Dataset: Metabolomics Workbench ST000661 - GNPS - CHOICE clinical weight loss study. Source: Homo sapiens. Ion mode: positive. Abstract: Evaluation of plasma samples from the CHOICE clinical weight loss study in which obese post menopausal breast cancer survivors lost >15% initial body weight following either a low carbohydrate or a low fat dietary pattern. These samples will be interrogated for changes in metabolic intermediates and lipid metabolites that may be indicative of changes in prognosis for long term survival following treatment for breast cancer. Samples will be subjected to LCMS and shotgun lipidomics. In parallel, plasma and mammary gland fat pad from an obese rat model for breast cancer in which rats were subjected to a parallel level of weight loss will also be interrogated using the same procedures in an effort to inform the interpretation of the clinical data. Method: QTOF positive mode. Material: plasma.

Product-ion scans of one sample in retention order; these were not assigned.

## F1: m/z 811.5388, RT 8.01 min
Peak,m/z,rel_int
1,184.0738,0.242
2,217.0176,0.358
3,262.2538,0.063
4,263.2583,0.047
5,613.6128,0.076
6,617.1787,0.117
7,617.5103,1.000
8,617.5642,0.069
9,631.6222,0.232
10,649.6351,0.039
11,670.6216,0.050
12,752.5793,0.065
13,793.6739,0.556
14,811.5438,0.355

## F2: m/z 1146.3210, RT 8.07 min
Peak,m/z,rel_int
1,281.0522,0.039
2,341.0102,0.038
3,355.0680,0.100
4,371.1059,0.108
5,429.0933,0.074
6,445.1210,0.095
7,503.1144,0.053
8,519.1496,0.033
9,823.6691,0.023
10,841.6161,0.027
11,900.6907,0.024
12,1111.2860,0.064
13,1111.3463,0.026
14,1146.3275,1.000

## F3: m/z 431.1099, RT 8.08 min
Peak,m/z,rel_int
1,116.9685,0.224
2,134.9778,0.034
3,195.0358,0.655
4,237.0831,1.000
5,431.1117,0.074

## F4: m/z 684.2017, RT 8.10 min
Peak,m/z,rel_int
1,195.0349,0.014
2,207.0298,0.036
3,221.0885,0.059
4,266.9996,0.039
5,281.0500,0.029
6,281.0692,0.017
7,295.1065,0.019
8,341.0186,0.143
9,355.0697,0.133
10,400.9948,0.036
11,429.0880,0.243
12,429.1185,0.030
13,474.9995,0.014
14,684.2018,1.000

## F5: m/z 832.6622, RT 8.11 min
Peak,m/z,rel_int
1,184.0730,0.111
2,185.0766,0.009
3,359.2579,0.008
4,474.3677,0.008
5,627.5292,0.012
6,649.5187,0.049
7,651.6385,0.013
8,652.6470,0.027
9,669.6580,0.021
10,670.6590,0.064
11,773.5067,0.042
12,773.5356,0.016
13,789.5733,0.012
14,832.6697,1.000

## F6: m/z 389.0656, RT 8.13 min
Peak,m/z,rel_int
1,116.9686,0.337
2,134.9790,0.052
3,195.0359,1.000
4,371.0541,0.173
5,389.0655,0.055

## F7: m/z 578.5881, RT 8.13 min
Peak,m/z,rel_int
1,266.2881,0.286
2,284.2963,0.053
3,312.3212,0.111
4,560.5734,0.273
5,578.5844,1.000

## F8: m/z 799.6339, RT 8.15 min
Peak,m/z,rel_int
1,184.0732,0.109
2,264.2677,0.100
3,265.2718,0.094
4,601.6112,0.080
5,618.6229,0.086
6,619.6219,0.328
7,637.6328,0.048
8,780.7041,0.037
9,781.6716,1.000

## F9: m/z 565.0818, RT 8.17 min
Peak,m/z,rel_int
1,116.9688,0.031
2,195.0357,0.253
3,310.9974,0.058
4,329.0056,0.091
5,353.0453,0.030
6,371.0549,1.000
7,565.0831,0.110

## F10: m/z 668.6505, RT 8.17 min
Peak,m/z,rel_int
1,265.2536,0.022
2,282.2788,0.075
3,300.2906,0.099
4,368.3883,0.037
5,632.6361,0.083
6,650.6369,0.600
7,651.3162,0.021
8,668.6497,1.000

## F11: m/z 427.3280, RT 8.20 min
Peak,m/z,rel_int
1,162.9460,0.185
2,184.0685,0.032
3,222.0109,0.017
4,232.9930,0.142
5,264.2671,0.208
6,418.3052,0.072
7,418.3210,0.167
8,418.3376,0.046
9,427.3281,1.000

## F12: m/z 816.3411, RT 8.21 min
Peak,m/z,rel_int
1,125.0006,0.068
2,184.0730,1.000
3,185.0749,0.057
4,797.6890,0.101
5,798.6883,0.047
6,814.1073,0.037

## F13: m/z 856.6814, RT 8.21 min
Peak,m/z,rel_int
1,184.0733,0.147
2,185.0761,0.019
3,654.6159,0.202
4,662.5966,0.008
5,759.6381,0.009
6,761.5015,0.010
7,773.5301,0.011
8,778.6054,0.212
9,796.5477,0.013
10,797.5832,0.011
11,813.5616,0.009
12,837.6805,0.166
13,853.9558,0.042
14,856.6901,1.000

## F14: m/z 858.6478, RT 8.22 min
Peak,m/z,rel_int
1,184.0740,0.333
2,185.0759,0.026
3,376.3896,0.025
4,385.2713,0.202
5,385.2918,0.040
6,385.3081,0.058
7,474.3680,0.240
8,474.4015,0.028
9,717.6241,0.068
10,798.5515,0.024
11,837.6509,0.037
12,838.6902,0.025
13,855.9335,0.074
14,858.6417,1.000

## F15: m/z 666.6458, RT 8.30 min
Peak,m/z,rel_int
1,59.0644,0.042
2,250.2614,0.032
3,264.2652,0.044
4,282.2657,0.015
5,300.2992,0.020
6,308.3037,0.020
7,311.2991,0.025
8,369.3412,0.070
9,630.6263,0.036
10,631.5296,0.022
11,631.5540,0.099
12,631.5833,0.024
13,648.6275,0.311
14,666.6417,1.000

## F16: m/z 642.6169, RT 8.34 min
Peak,m/z,rel_int
1,165.0908,0.027
2,195.0384,0.013
3,196.0464,0.013
4,250.2537,0.026
5,262.2552,0.162
6,262.2820,0.013
7,264.2686,0.022
8,268.2596,0.027
9,278.2904,0.044
10,280.2633,0.023
11,429.3651,0.015
12,624.5839,0.006
13,624.6124,0.099
14,642.6171,1.000

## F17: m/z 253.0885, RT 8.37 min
Peak,m/z,rel_int
1,59.0647,0.440
2,88.9383,0.033
3,114.9520,0.039
4,116.9690,0.873
5,134.9798,0.073
6,152.9888,0.035
7,195.0360,1.000
8,253.0869,0.085

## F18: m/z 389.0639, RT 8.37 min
Peak,m/z,rel_int
1,116.9686,0.335
2,134.9796,0.048
3,195.0360,1.000
4,371.0536,0.167
5,389.0660,0.053

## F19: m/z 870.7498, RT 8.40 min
Peak,m/z,rel_int
1,59.0649,0.036
2,184.0732,0.115
3,614.6198,0.012
4,632.6342,0.059
5,668.6278,0.052
6,671.6313,0.014
7,676.6183,0.052
8,792.6208,0.046
9,792.6449,0.015
10,794.6833,0.116
11,812.6913,0.033
12,812.7340,0.012
13,851.6566,0.019
14,870.7407,1.000

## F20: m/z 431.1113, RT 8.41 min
Peak,m/z,rel_int
1,116.9686,0.190
2,134.9793,0.030
3,195.0358,0.668
4,237.0823,1.000
5,431.1139,0.082

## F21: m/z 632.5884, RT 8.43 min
Peak,m/z,rel_int
1,252.2707,0.069
2,253.2707,0.046
3,254.2739,0.050
4,264.2689,0.714
5,265.2726,1.000
6,266.2730,0.424
7,282.2783,0.119
8,283.2840,0.189
9,284.2866,0.049
10,602.6130,0.120
11,614.6145,0.457

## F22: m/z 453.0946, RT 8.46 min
Peak,m/z,rel_int
1,217.0169,0.423
2,259.0648,1.000
3,259.0864,0.079

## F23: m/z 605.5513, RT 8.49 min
Peak,m/z,rel_int
1,225.2406,0.023
2,236.2369,0.186
3,237.2401,0.153
4,250.2503,0.046
5,251.2526,0.040
6,253.2714,0.024
7,254.2477,0.052
8,255.2520,0.030
9,264.2665,0.227
10,265.2701,0.228
11,282.2759,0.025
12,575.5918,0.054
13,587.5919,0.148
14,605.5468,1.000

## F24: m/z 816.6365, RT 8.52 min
Peak,m/z,rel_int
1,184.0721,1.000
2,185.0747,0.124
3,195.0348,0.556
4,631.5596,0.069
5,757.5236,0.030
6,758.5613,0.045
7,781.5591,0.042
8,816.6409,0.620

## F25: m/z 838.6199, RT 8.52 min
Peak,m/z,rel_int
1,184.0746,0.060
2,217.0175,0.138
3,644.5953,1.000
4,655.6142,0.065
5,761.5087,0.070
6,778.5969,0.030
7,779.6108,0.248
8,836.0246,0.034

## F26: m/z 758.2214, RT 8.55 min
Peak,m/z,rel_int
1,147.0647,0.016
2,207.0322,0.017
3,221.0831,0.032
4,266.9978,0.009
5,281.0506,0.156
6,295.1020,0.010
7,299.0621,0.010
8,326.9661,0.017
9,341.0167,0.074
10,355.0685,0.052
11,415.0363,0.061
12,429.0876,0.093
13,503.1047,0.121
14,758.2183,1.000

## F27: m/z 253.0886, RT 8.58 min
Peak,m/z,rel_int
1,59.0643,0.410
2,116.9688,0.742
3,134.9783,0.063
4,195.0359,1.000
5,253.0891,0.089

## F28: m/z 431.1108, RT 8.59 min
Peak,m/z,rel_int
1,116.9687,0.182
2,134.9794,0.034
3,195.0353,0.687
4,237.0829,1.000
5,431.1115,0.075

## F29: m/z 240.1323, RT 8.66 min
Peak,m/z,rel_int
1,85.0457,0.385
2,127.0876,1.000
3,181.1181,0.094
4,198.1606,0.049
5,240.1310,0.928

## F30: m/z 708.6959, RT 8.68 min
Peak,m/z,rel_int
1,59.0662,0.090
2,227.2033,0.047
3,340.2949,0.019
4,607.3784,0.051
5,619.6437,0.077
6,691.4734,0.054
7,708.6890,1.000

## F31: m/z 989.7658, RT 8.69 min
Peak,m/z,rel_int
1,184.0659,0.012
2,184.0770,0.036
3,545.3759,0.009
4,680.4438,0.025
5,707.4897,0.034
6,708.4960,0.066
7,806.7231,0.018
8,908.5279,0.017
9,926.5227,0.029
10,929.5007,0.012
11,929.6211,0.023
12,954.5942,0.024
13,986.6437,0.024
14,989.7752,1.000

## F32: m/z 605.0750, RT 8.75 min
Peak,m/z,rel_int
1,217.0175,1.000
2,411.0445,0.995
3,587.0537,0.149

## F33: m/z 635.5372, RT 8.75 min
Peak,m/z,rel_int
1,83.0888,0.010
2,245.1227,0.025
3,313.1749,0.028
4,430.3690,0.022
5,635.5393,1.000

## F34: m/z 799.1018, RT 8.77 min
Peak,m/z,rel_int
1,217.0176,0.509
2,411.0447,1.000
3,587.0551,0.135
4,605.0728,0.296
5,781.0797,0.088
6,799.0984,0.124

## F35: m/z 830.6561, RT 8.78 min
Peak,m/z,rel_int
1,124.9997,0.032
2,184.0731,1.000
3,185.0784,0.056
4,195.0355,0.292
5,217.0168,0.039
6,636.0089,0.032
7,636.5515,0.079
8,647.4806,0.032
9,686.4374,0.066
10,689.6597,0.041
11,770.5492,0.044
12,770.5790,0.070
13,771.4978,0.058
14,828.0496,0.036

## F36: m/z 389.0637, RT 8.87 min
Peak,m/z,rel_int
1,116.9686,0.362
2,134.9787,0.052
3,195.0360,1.000
4,371.0540,0.146
5,389.0666,0.045

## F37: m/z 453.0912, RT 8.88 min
Peak,m/z,rel_int
1,217.0172,0.267
2,217.0412,0.034
3,259.0662,1.000
4,350.8745,0.120
5,453.0963,0.333

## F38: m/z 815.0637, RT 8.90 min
Peak,m/z,rel_int
1,184.0743,0.040
2,232.9816,0.032
3,324.9073,0.051
4,427.0114,0.460
5,445.0247,0.038
6,518.9390,0.050
7,603.0289,1.000
8,621.0395,0.906
9,797.0589,0.625
10,815.0685,0.481

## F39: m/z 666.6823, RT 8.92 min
Peak,m/z,rel_int
1,59.0628,0.424
2,177.1607,0.059
3,264.2701,0.194
4,265.2759,0.036
5,311.2963,0.118
6,313.2719,0.198
7,369.3480,0.344
8,393.3519,0.089
9,631.5610,0.337
10,648.6254,0.057
11,648.6512,0.607
12,648.6697,0.161
13,648.6954,0.057
14,666.6789,1.000

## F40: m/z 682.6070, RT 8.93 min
Peak,m/z,rel_int
1,264.2682,0.131
2,283.2451,0.263
3,300.2831,0.135
4,367.3311,0.329
5,367.3473,0.249
6,385.3485,0.807
7,398.3841,0.125
8,577.5193,0.313
9,622.4220,0.273
10,647.5847,0.304
11,664.6456,0.416
12,664.6807,0.241
13,674.6258,1.000
14,682.6066,0.408

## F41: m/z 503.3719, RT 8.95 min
Peak,m/z,rel_int
1,59.0658,0.021
2,195.0372,0.013
3,485.3570,0.236
4,485.4381,0.081
5,503.3675,1.000

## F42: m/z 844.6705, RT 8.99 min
Peak,m/z,rel_int
1,116.9667,0.080
2,134.9822,0.040
3,184.0735,0.307
4,195.0354,1.000
5,514.3568,0.068
6,549.4660,0.035
7,549.4984,0.032
8,632.6292,0.080
9,784.4738,0.053
10,784.6086,0.139
11,785.5582,0.074
12,786.5931,0.105
13,786.6172,0.119
14,827.7075,0.072

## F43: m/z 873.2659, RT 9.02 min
Peak,m/z,rel_int
1,59.0617,0.044
2,59.0680,0.065
3,195.0447,0.024
4,341.0223,0.038
5,873.2560,1.000

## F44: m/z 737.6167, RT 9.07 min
Peak,m/z,rel_int
1,59.0639,0.058
2,179.0036,0.023
3,179.9992,0.044
4,431.2779,0.052
5,432.2841,0.047
6,450.2999,0.016
7,579.5347,0.112
8,619.5027,0.178
9,646.6501,0.019
10,684.5621,0.026
11,702.5811,0.221
12,702.6223,0.046
13,720.5817,0.036
14,737.6140,1.000

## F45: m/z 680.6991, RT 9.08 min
Peak,m/z,rel_int
1,59.0685,0.055
2,59.0775,0.033
3,201.1573,0.081
4,268.2973,0.221
5,369.3524,0.372
6,407.3642,0.172
7,414.2674,0.058
8,495.2532,0.126
9,645.5856,0.144
10,662.6537,0.073
11,662.6636,0.146
12,662.6894,0.110
13,663.4540,0.183
14,680.7004,1.000

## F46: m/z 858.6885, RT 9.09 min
Peak,m/z,rel_int
1,116.9687,0.081
2,184.0736,0.308
3,195.0358,1.000
4,714.4756,0.043

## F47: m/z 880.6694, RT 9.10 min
Peak,m/z,rel_int
1,184.0738,0.036
2,217.0181,0.063
3,686.6397,1.000
4,880.6754,0.415

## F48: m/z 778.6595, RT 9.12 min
Peak,m/z,rel_int
1,221.0465,0.206
2,461.2963,0.110
3,473.3307,0.295
4,489.3240,0.046
5,713.5690,0.065
6,725.6135,0.075
7,731.5837,0.031
8,741.2822,0.038
9,743.6221,1.000
10,761.6376,0.108
11,778.6568,0.638

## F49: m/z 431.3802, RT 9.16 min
Peak,m/z,rel_int
1,116.9683,0.257
2,134.9791,0.039
3,195.0354,0.795
4,237.0825,1.000

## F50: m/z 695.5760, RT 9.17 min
Peak,m/z,rel_int
1,309.2415,0.093
2,327.2472,0.112
3,369.3511,0.131
4,408.2562,0.031
5,580.5392,1.000

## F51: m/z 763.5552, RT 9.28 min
Peak,m/z,rel_int
1,184.0731,0.723
2,317.1802,0.828
3,335.1885,0.759
4,369.3524,0.300
5,395.2097,0.339
6,463.3776,0.474
7,464.3790,0.514
8,465.3997,0.393
9,466.3967,1.000
10,491.4077,0.453
11,492.4077,0.369
12,546.4592,0.258
13,574.4888,0.413
14,602.5231,0.704

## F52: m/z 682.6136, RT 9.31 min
Peak,m/z,rel_int
1,229.1996,0.032
2,237.0802,0.054
3,243.2073,0.033
4,279.2305,0.035
5,282.0437,0.047
6,313.2992,0.050
7,367.3341,0.291
8,367.3418,0.104
9,369.3502,1.000
10,385.3486,0.287
11,647.5751,0.168
12,664.6477,0.055

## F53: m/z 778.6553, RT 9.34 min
Peak,m/z,rel_int
1,193.0184,0.041
2,209.0110,0.038
3,221.0475,0.226
4,237.0458,0.062
5,461.2967,0.101
6,473.3293,0.320
7,491.3393,0.035
8,701.5721,0.070
9,725.6044,0.111
10,743.6189,1.000
11,761.6315,0.100
12,778.6559,0.828

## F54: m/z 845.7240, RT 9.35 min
Peak,m/z,rel_int
1,221.0490,0.095
2,277.2177,0.052
3,461.2930,0.057
4,473.3299,0.256
5,551.5001,0.170
6,589.4772,0.243
7,743.6183,0.266
8,785.6565,0.234
9,785.6844,0.070
10,787.5939,0.056
11,803.6702,0.076
12,827.6886,0.091
13,827.7167,0.123
14,845.7198,1.000

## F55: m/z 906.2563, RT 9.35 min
Peak,m/z,rel_int
1,207.0375,0.029
2,221.0812,0.026
3,266.9947,0.014
4,281.0523,0.058
5,281.0683,0.011
6,295.1031,0.025
7,341.0238,0.051
8,355.0669,0.126
9,429.0901,0.166
10,429.1165,0.013
11,503.0997,0.033
12,895.7245,0.032
13,903.3394,0.019
14,906.2590,1.000

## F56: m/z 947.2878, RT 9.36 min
Peak,m/z,rel_int
1,59.0643,0.103
2,753.2006,0.122
3,792.6199,0.167
4,947.2937,1.000

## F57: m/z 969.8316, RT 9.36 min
Peak,m/z,rel_int
1,184.0738,0.156
2,195.0355,0.009
3,685.5558,0.008
4,687.4396,0.006
5,713.6029,0.006
6,757.7194,0.008
7,934.7934,0.008
8,951.8045,0.005
9,966.6931,0.015
10,969.8323,1.000

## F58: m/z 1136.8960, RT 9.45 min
Peak,m/z,rel_int
1,263.2354,0.031
2,361.2723,0.010
3,385.2342,0.012
4,387.2480,0.017
5,405.2612,0.026
6,417.3745,0.019
7,423.2680,0.009
8,557.3752,0.040
9,685.4991,0.025
10,703.5115,0.205
11,703.5700,0.012
12,1059.7198,0.012
13,1133.1971,0.012
14,1136.9001,1.000

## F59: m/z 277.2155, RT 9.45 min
Peak,m/z,rel_int
1,79.0627,0.047
2,121.1036,0.088
3,135.1193,0.155
4,157.0513,0.162
5,179.1470,0.143
6,217.0162,0.910
7,277.2167,1.000

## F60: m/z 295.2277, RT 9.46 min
Peak,m/z,rel_int
1,81.0369,0.037
2,93.0685,0.040
3,95.0918,0.053
4,116.9681,0.629
5,119.0844,0.045
6,134.9803,0.113
7,135.1289,0.040
8,151.1117,0.082
9,161.1350,0.044
10,179.1421,0.135
11,195.0375,0.901
12,215.1799,0.040
13,237.0825,1.000
14,277.2142,0.340

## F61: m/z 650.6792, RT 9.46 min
Peak,m/z,rel_int
1,264.2696,0.009
2,268.2964,0.066
3,268.3135,0.009
4,282.3154,0.056
5,286.3129,0.033
6,296.3293,0.059
7,300.3266,0.012
8,368.3838,0.021
9,368.4055,0.011
10,382.4011,0.022
11,632.6439,0.053
12,632.6656,0.295
13,650.6784,1.000

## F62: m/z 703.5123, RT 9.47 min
Peak,m/z,rel_int
1,184.0723,0.266
2,263.2371,0.163
3,265.2492,0.109
4,277.2483,0.093
5,317.2092,0.139
6,341.2465,0.103
7,357.2381,0.095
8,385.2282,0.109
9,403.2333,0.157
10,405.2549,0.067
11,423.2670,0.092
12,509.2992,0.315
13,685.4949,0.307
14,703.5148,1.000

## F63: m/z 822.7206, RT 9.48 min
Peak,m/z,rel_int
1,184.0732,0.049
2,540.4775,0.012
3,542.4889,0.074
4,639.4999,0.015
5,744.6284,0.015
6,745.6281,0.029
7,762.5024,0.014
8,763.4855,0.018
9,763.5797,0.014
10,787.6541,0.021
11,787.6832,0.016
12,804.5483,0.043
13,804.7613,0.013
14,822.7291,1.000

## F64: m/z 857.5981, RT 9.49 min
Peak,m/z,rel_int
1,116.9669,0.154
2,184.0748,0.121
3,195.0352,0.891
4,663.5598,0.067
5,737.4465,0.035
6,762.4977,0.240
7,774.5341,0.340
8,792.5519,0.242
9,792.5806,0.041
10,797.3953,0.082
11,797.4648,0.049
12,798.4943,0.053
13,822.6125,0.050
14,857.5995,1.000

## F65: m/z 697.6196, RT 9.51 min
Peak,m/z,rel_int
1,59.0637,0.080
2,151.0748,0.028
3,167.0701,0.050
4,184.0646,0.018
5,433.3654,0.040
6,433.4153,0.027
7,580.5306,0.094
8,581.5422,0.023
9,582.5403,0.336
10,615.5043,0.064
11,639.1691,0.016
12,653.7050,0.033
13,695.4108,0.034
14,697.6149,1.000

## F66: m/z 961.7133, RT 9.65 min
Peak,m/z,rel_int
1,339.2866,0.046
2,431.3112,0.120
3,517.3476,0.125
4,625.5189,0.076
5,648.4945,0.041
6,649.5145,0.138
7,650.5182,0.261
8,859.6816,0.060
9,875.6687,0.045
10,926.7861,0.040
11,944.7399,0.141
12,944.8271,0.034
13,958.7486,0.057
14,961.7112,1.000

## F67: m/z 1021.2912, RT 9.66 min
Peak,m/z,rel_int
1,281.0474,0.061
2,1021.2914,1.000

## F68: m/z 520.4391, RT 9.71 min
Peak,m/z,rel_int
1,252.2698,0.162
2,264.2704,0.985
3,281.0478,0.098
4,502.5060,0.262
5,520.4406,1.000

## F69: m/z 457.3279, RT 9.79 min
Peak,m/z,rel_int
1,149.0913,0.058
2,165.0878,0.190
3,177.0942,0.021
4,189.1305,0.087
5,314.9833,0.085
6,396.9865,0.142
7,429.3296,0.099
8,457.3289,1.000

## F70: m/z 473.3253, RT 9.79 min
Peak,m/z,rel_int
1,116.9701,0.215
2,134.9796,0.041
3,151.0729,0.032
4,165.0909,0.101
5,195.0346,0.581
6,195.0535,0.077
7,237.0819,1.000
8,237.1434,0.040
9,279.0922,0.303
10,413.0218,0.036
11,413.3012,0.232
12,473.3200,0.898

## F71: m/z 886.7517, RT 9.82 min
Peak,m/z,rel_int
1,551.5048,0.138
2,573.4829,0.044
3,575.5016,0.349
4,577.5166,0.348
5,587.4678,0.058
6,599.5051,0.120
7,601.5159,0.072
8,603.5374,0.065
9,613.4796,0.060
10,615.5009,0.058
11,851.7089,0.103
12,869.7114,0.083
13,883.9929,0.060
14,886.7428,1.000

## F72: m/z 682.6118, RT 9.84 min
Peak,m/z,rel_int
1,145.0994,0.038
2,147.1172,0.038
3,199.1472,0.057
4,229.1831,0.041
5,241.1859,0.042
6,259.2387,0.036
7,287.2776,0.061
8,325.2947,0.041
9,367.3381,0.658
10,369.3503,0.947
11,385.3437,0.386
12,664.6782,0.047
13,665.5768,0.047
14,682.6076,1.000

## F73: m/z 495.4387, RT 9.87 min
Peak,m/z,rel_int
1,71.0877,0.031
2,95.0843,0.035
3,217.0184,0.107
4,239.2564,0.037
5,259.0688,0.214
6,495.4402,1.000

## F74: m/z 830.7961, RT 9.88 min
Peak,m/z,rel_int
1,519.4404,0.429
2,521.4549,0.672
3,531.4430,0.230
4,533.4584,0.388
5,545.4564,0.190
6,547.4708,0.420
7,548.5400,0.180
8,559.4713,0.264
9,573.4879,1.000
10,575.5043,0.660
11,601.5178,0.902
12,812.7858,0.317
13,813.6961,0.165
14,830.7910,0.809

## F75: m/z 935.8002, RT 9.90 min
Peak,m/z,rel_int
1,59.0650,0.329
2,601.5240,0.089
3,637.5004,0.079
4,823.6924,0.055
5,845.5391,0.070
6,850.6997,1.000
7,858.6785,0.056
8,873.6904,0.057
9,875.6219,0.071
10,875.6853,0.086
11,875.7068,0.064
12,900.7610,0.101
13,918.7269,0.080
14,932.8317,0.074

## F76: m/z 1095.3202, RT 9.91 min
Peak,m/z,rel_int
1,59.0608,0.155
2,355.0734,0.570
3,1091.8713,1.000
4,1095.3240,0.334

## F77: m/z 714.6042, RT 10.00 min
Peak,m/z,rel_int
1,161.1310,0.080
2,197.0789,0.072
3,215.1870,0.039
4,221.2287,0.033
5,367.3335,0.207
6,369.3514,1.000
7,385.3459,0.189
8,579.4720,0.032
9,714.6020,0.697

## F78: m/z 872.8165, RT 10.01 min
Peak,m/z,rel_int
1,572.4742,0.152
2,573.4838,0.447
3,574.4899,0.879
4,575.4944,1.000
5,576.5052,0.386
6,577.5083,0.421
7,597.4869,0.090
8,598.4900,0.305
9,599.4955,0.493
10,600.5059,0.513
11,601.5083,0.642
12,603.5219,0.099
13,837.7201,0.113
14,855.7332,0.828

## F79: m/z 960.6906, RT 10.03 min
Peak,m/z,rel_int
1,875.7079,1.000
2,900.7107,0.046
3,902.7280,0.243
4,925.7676,0.039
5,960.6809,0.957

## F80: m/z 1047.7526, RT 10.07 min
Peak,m/z,rel_int
1,116.9687,0.067
2,195.0354,0.766
3,576.4860,0.024
4,601.5203,0.024
5,853.7305,0.044
6,875.6842,0.052
7,901.7134,0.087
8,927.7175,0.051
9,1030.0355,0.040
10,1047.7546,1.000

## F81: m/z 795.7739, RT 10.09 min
Peak,m/z,rel_int
1,494.4283,0.039
2,495.4398,0.574
3,496.4430,1.000
4,521.4551,0.505
5,522.4582,0.999
6,523.4710,0.128
7,524.4733,0.232
8,549.4855,0.306
9,550.4898,0.684
10,552.5020,0.045
11,577.5178,0.249
12,578.5217,0.761
13,606.5494,0.038
14,778.6996,0.045

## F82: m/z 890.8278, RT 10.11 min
Peak,m/z,rel_int
1,575.4995,0.349
2,577.5170,0.567
3,591.4963,0.052
4,603.5337,1.000
5,608.5967,0.033
6,610.4902,0.036
7,617.5055,0.034
8,622.4902,0.031
9,872.8401,0.051
10,873.7507,0.069
11,887.9188,0.040

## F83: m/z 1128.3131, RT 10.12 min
Peak,m/z,rel_int
1,221.0847,0.031
2,281.0479,0.025
3,295.1089,0.022
4,341.0211,0.045
5,355.0681,0.113
6,369.1140,0.036
7,429.0878,0.106
8,503.1075,0.032
9,577.5119,0.031
10,603.5321,0.026
11,890.7216,0.088
12,890.7598,0.035
13,1111.3035,0.040
14,1128.3114,1.000

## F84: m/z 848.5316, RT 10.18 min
Peak,m/z,rel_int
1,547.4699,0.213
2,548.4741,0.569
3,549.4806,0.764
4,550.4889,1.000
5,551.4938,0.806
6,573.4851,0.192
7,574.4901,0.666
8,575.4946,0.793
9,576.5069,0.665
10,577.5089,0.549
11,601.5186,0.136
12,602.5203,0.467
13,603.5248,0.497
14,831.7290,0.226

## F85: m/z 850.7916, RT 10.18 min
Peak,m/z,rel_int
1,549.4736,0.482
2,550.4825,0.700
3,551.4881,1.000
4,552.4951,0.788
5,553.4995,0.454
6,575.4916,0.460
7,576.5009,0.761
8,577.5022,0.966
9,578.5099,0.476
10,579.5165,0.292
11,603.5215,0.303
12,604.5264,0.486
13,605.5320,0.247
14,833.7405,0.257

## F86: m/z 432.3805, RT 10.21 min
Peak,m/z,rel_int
1,116.9689,0.294
2,117.9713,0.064
3,134.9790,0.038
4,137.1004,0.045
5,165.0925,0.128
6,166.0936,0.074
7,167.0953,0.049
8,175.0811,0.032
9,195.0363,0.622
10,196.0394,0.404
11,237.0833,0.568
12,238.0865,0.781
13,415.2480,0.074
14,432.3849,1.000

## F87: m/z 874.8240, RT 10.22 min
Peak,m/z,rel_int
1,573.4856,0.102
2,574.4896,0.327
3,575.4977,0.647
4,576.5048,0.981
5,577.5080,1.000
6,578.5203,0.157
7,579.5234,0.161
8,599.5017,0.223
9,600.5051,0.719
10,601.5087,0.862
11,602.5207,0.246
12,603.5237,0.290
13,839.7374,0.092
14,857.7485,0.735

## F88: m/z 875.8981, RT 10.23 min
Peak,m/z,rel_int
1,574.4900,0.145
2,575.4957,0.390
3,576.5033,0.749
4,577.5089,1.000
5,578.5121,0.827
6,579.5247,0.137
7,580.5258,0.098
8,599.5014,0.074
9,600.5055,0.336
10,601.5089,0.686
11,602.5127,0.640
12,603.5247,0.200
13,604.5267,0.170
14,858.7510,0.631

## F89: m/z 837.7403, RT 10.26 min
Peak,m/z,rel_int
1,536.4692,0.335
2,537.4844,1.000
3,538.4885,0.811
4,539.4930,0.585
5,540.4971,0.702
6,561.4875,0.642
7,562.4947,0.439
8,563.4965,0.898
9,564.4973,0.882
10,565.5049,0.339
11,575.4988,0.460
12,576.5045,0.442
13,577.5156,0.670
14,578.5116,0.872

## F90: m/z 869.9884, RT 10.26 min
Peak,m/z,rel_int
1,264.2649,0.096
2,265.2688,0.056
3,551.4978,0.049
4,583.4710,0.075
5,587.4907,0.082
6,587.5960,0.050
7,588.5847,0.050
8,589.5112,0.088
9,599.5035,0.223
10,601.5197,0.047
11,602.5211,0.064
12,757.6576,0.038
13,851.7407,0.071
14,866.7256,1.000

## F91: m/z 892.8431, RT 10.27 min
Peak,m/z,rel_int
1,262.2530,0.104
2,264.2676,0.075
3,576.5038,0.007
4,577.5170,0.053
5,612.6068,0.236
6,622.5018,0.010
7,636.6310,0.008
8,827.6476,0.016
9,857.7034,0.012
10,874.8515,0.016
11,892.8464,1.000
